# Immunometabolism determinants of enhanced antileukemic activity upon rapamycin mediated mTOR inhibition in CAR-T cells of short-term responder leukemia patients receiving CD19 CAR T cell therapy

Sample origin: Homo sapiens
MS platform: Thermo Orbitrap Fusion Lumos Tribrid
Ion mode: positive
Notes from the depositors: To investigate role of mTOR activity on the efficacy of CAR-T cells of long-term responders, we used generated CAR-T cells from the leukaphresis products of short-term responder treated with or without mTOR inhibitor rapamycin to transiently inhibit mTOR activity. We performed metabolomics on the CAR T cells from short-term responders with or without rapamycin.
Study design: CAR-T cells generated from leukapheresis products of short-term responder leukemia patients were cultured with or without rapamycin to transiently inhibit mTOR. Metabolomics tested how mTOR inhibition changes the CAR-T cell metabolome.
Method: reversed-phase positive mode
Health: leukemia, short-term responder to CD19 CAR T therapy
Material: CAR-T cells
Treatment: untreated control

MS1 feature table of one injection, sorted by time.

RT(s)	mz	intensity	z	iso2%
1021	181.9883	8.3e5	-	-
1021	813.6845	6.9e5	1	-
1021	102.5355	6.4e5	-	-
1021	168.0161	3.9e5	-	-
1021	253.1049	3.7e5	-	-
1021	291.1206	3.4e5	-	-
1021	220.9346	3.3e5	-	-
1021	379.2445	3.3e5	-	-
1021	271.9165	3.2e5	-	-
1021	243.1226	3.1e5	-	-
1022	223.9886	1.8e6	-	-
1022	499.2877	3.4e5	-	-
1023	471.2574	3.7e5	-	-
1023	428.2335	3.3e5	-	-
1023	701.5591	1.6e6	1	25
1023	299.0894	3.4e5	-	-
1023	329.1365	3.1e5	-	-
1024	354.9320	5.1e5	-	-
1024	515.2825	3.4e5	-	-
1024	783.5719	9.5e5	-	-
1024	112.9667	7.7e5	-	-
1024	109.5216	5.7e5	-	-
1024	153.9933	3.8e5	-	-
1024	459.2570	3.6e5	-	-
1024	489.2303	3.5e5	-	-
1024	437.2528	3.2e5	-	-
1024	444.2281	2.9e5	-	-
1026	675.5435	6.4e5	1	-
1028	165.9829	7.4e5	-	-
1028	522.3552	7.1e5	-	-
1029	112.5196	3.4e5	-	-
1030	178.9908	3.3e5	-	-
1034	126.9720	4.0e5	-	-
1034	119.0136	4.2e5	-	-
1035	496.3395	5.9e5	-	-
1037	195.9935	7.5e5	-	-
1041	147.0309	2.9e5	-	-
1042	113.9636	1.9e6	-	-
1046	132.0036	4.8e5	-	-
1051	128.9507	1.5e6	-	-
